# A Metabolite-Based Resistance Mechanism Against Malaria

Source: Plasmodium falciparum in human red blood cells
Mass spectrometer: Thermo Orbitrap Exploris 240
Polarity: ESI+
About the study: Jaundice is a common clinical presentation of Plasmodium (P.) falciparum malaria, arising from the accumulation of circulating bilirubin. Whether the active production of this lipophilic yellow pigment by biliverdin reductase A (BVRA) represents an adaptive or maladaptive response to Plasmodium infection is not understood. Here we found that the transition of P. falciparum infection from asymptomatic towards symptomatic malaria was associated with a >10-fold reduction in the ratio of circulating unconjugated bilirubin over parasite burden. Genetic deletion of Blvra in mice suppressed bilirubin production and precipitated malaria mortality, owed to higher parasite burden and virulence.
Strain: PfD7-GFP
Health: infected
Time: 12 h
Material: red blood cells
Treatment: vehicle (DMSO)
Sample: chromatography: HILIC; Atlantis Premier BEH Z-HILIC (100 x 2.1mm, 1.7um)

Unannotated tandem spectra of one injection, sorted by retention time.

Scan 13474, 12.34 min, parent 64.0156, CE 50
#Product m/z,RelativeIntensity
46.6415,999

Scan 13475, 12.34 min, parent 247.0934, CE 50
#Product m/z,RelativeIntensity
58.0651,303
100.0760,465
117.1026,252
118.1058,338
136.0617,999

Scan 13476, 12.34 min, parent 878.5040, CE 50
#Product m/z,RelativeIntensity
110.0711,999
163.8153,440
176.0638,462
242.1368,607
337.3280,491
382.0192,532

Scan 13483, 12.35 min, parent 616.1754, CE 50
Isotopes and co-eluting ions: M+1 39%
#Product m/z,RelativeIntensity
231.2808,96
457.0841,90
482.1268,128
483.1275,172
497.1436,635
498.1470,914
557.1631,879
616.1750,999

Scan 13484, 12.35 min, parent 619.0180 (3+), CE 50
#Product m/z,RelativeIntensity
196.9920,790
501.1375,999

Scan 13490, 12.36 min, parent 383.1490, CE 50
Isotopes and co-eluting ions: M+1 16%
#Product m/z,RelativeIntensity
50.1832,952
60.8543,922
77.5320,999
82.5978,966
86.3791,969
94.3959,954
105.3010,972

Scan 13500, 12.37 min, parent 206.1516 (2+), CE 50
#Product m/z,RelativeIntensity
57.7411,102
58.0652,288
59.3439,91
60.0810,105
64.1387,92
70.0652,221
84.0809,337
85.6961,91
88.7912,93
108.6039,86
206.1520,999

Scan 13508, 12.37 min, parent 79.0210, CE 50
#Product m/z,RelativeIntensity
63.9977,192
79.0211,999

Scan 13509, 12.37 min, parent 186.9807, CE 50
#Product m/z,RelativeIntensity
44.7046,837
54.5884,921
82.0077,879
154.6723,999
160.3737,991

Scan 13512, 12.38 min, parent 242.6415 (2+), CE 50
#Product m/z,RelativeIntensity
56.0496,41
58.0651,643
67.0542,243
70.0652,74
74.0236,147
84.0807,999
85.0649,65
88.0392,790
98.0782,144
99.0079,53
116.0340,96
126.0916,43
128.1073,106
134.0448,283
153.6123,299
176.1232,81
185.1281,249
195.1492,154
197.6446,115
222.1600,51
233.6377,44
234.1294,83
240.1705,632
242.6419,438
306.2178,384
307.2216,41
334.2119,126
351.2390,211
369.2503,196

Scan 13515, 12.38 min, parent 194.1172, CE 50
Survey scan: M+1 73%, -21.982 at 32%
#Product m/z,RelativeIntensity
58.0651,280
100.9892,71
107.0490,148
135.0440,999
194.1178,536

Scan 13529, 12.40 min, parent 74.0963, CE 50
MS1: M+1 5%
#Product m/z,RelativeIntensity
46.0651,102
74.0964,999

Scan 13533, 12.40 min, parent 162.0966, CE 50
#Product m/z,RelativeIntensity
42.8921,84
84.0973,94
87.0738,133
94.7386,130
115.0878,999

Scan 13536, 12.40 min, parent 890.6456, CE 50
#Product m/z,RelativeIntensity
1163.1074,883
2083.6973,947
2858.7117,999

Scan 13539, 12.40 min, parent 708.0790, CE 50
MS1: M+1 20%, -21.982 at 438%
#Product m/z,RelativeIntensity
82.4022,753
90.1421,772
107.1821,867
124.9380,921
160.2042,999
222.9142,982

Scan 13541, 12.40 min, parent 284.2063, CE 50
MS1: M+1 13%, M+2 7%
#Product m/z,RelativeIntensity
60.2289,959
61.9315,865
73.2869,912
75.4254,870
75.5972,999

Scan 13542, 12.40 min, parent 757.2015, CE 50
#Product m/z,RelativeIntensity
84.0808,619
86.0966,552
99.0103,359
106.9810,365
110.0715,999
120.0807,412

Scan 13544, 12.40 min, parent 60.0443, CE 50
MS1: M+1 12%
#Product m/z,RelativeIntensity
42.0337,21
43.0178,344
60.0443,999

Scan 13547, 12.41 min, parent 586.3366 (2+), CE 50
#Product m/z,RelativeIntensity
129.1024,930
147.1117,411
157.0979,492
185.1648,999
213.1601,344
222.9155,381
294.6615,348
322.6601,397
436.7455,903
480.2564,630
555.8939,366
872.4916,502
959.5193,661

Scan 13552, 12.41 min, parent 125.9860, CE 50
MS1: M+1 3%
#Product m/z,RelativeIntensity
47.3264,733
83.2801,648
97.0783,725
108.0444,999

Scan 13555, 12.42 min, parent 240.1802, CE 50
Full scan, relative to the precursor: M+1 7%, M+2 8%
#Product m/z,RelativeIntensity
127.8200,999
127.8320,759

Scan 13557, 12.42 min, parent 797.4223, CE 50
#Product m/z,RelativeIntensity
457.2561,999

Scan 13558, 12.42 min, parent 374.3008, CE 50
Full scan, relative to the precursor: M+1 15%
#Product m/z,RelativeIntensity
50.4984,942
183.3691,999

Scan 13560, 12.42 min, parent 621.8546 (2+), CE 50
#Product m/z,RelativeIntensity
135.5043,735
142.8801,802
309.5340,999
554.3710,852
634.5372,864
650.4402,892

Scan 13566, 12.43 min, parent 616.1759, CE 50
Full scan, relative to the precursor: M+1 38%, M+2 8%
#Product m/z,RelativeIntensity
98.0009,107
99.8593,106
120.1492,93
226.8711,95
468.0975,95
483.1302,166
497.1428,514
498.1508,884
557.1642,789
616.1763,999

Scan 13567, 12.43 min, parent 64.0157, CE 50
#Product m/z,RelativeIntensity
40.4291,790
41.9789,870
42.9582,785
43.3693,878
44.6913,769
45.2492,806
46.9039,733
48.4625,772
49.6656,858
50.9997,780
51.5258,905
51.5964,781
51.6381,809
54.0875,999
54.4357,805
54.5629,772
55.8945,664
56.3488,827
61.1532,875
62.2436,978

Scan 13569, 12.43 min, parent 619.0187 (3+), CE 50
#Product m/z,RelativeIntensity
150.2069,732
222.4626,720
223.4746,720
305.0181,787
707.3657,851
955.3306,782
1289.4865,999

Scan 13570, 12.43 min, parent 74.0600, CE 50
#Product m/z,RelativeIntensity
46.0651,999
74.0603,64

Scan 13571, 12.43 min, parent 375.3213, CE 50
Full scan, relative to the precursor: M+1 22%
#Product m/z,RelativeIntensity
74.9966,999
136.9591,980
208.8022,852
234.8331,857
264.9287,889

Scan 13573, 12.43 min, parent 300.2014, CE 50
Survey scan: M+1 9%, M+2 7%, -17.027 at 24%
#Product m/z,RelativeIntensity
89.0598,992
116.8971,559
196.9993,999
225.9868,587

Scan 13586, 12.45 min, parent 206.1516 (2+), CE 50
#Product m/z,RelativeIntensity
58.0652,338
69.5453,111
70.0651,229
79.6573,101
84.0805,231
150.5356,105
153.3092,103
206.1515,999
228.4699,101
241.1556,128
320.3734,118
346.6831,109

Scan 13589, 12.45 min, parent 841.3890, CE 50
#Product m/z,RelativeIntensity
1006.0844,916
1064.5897,807
2026.8768,999
3816.9299,968

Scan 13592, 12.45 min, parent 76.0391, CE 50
#Product m/z,RelativeIntensity
40.8904,719
41.2388,665
49.9380,692
55.7322,808
63.5412,730
76.0392,999

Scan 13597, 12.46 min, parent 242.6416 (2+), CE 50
#Product m/z,RelativeIntensity
58.0651,591
67.0541,185
70.0287,53
74.0236,158
84.0807,999
85.0648,56
88.0392,686
98.0780,105
116.0344,81
128.1069,142
134.0446,296
153.6126,291
176.1232,51
185.1286,274
195.1490,179
197.6448,111
222.1618,47
233.6369,60
234.1295,79
240.1706,654
242.6418,455
306.2172,370
334.2105,109
351.2382,203
369.2502,233

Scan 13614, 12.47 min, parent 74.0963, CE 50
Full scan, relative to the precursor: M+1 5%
#Product m/z,RelativeIntensity
46.0651,107
74.0964,999

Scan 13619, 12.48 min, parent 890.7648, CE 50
#Product m/z,RelativeIntensity
607.2621,999

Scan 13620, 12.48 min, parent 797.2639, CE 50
#Product m/z,RelativeIntensity
528.3629,892
609.0304,999
624.8575,928

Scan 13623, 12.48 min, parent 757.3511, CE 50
#Product m/z,RelativeIntensity
84.0807,660
110.0711,999
113.0800,452
350.3329,394
373.0299,424
419.8472,406

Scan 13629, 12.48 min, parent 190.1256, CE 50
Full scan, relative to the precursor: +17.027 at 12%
#Product m/z,RelativeIntensity
105.8350,554
190.1258,999

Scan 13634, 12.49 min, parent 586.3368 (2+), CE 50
#Product m/z,RelativeIntensity
129.1024,925
144.7113,465
185.1651,999
213.1589,609
307.8898,425
794.6261,462
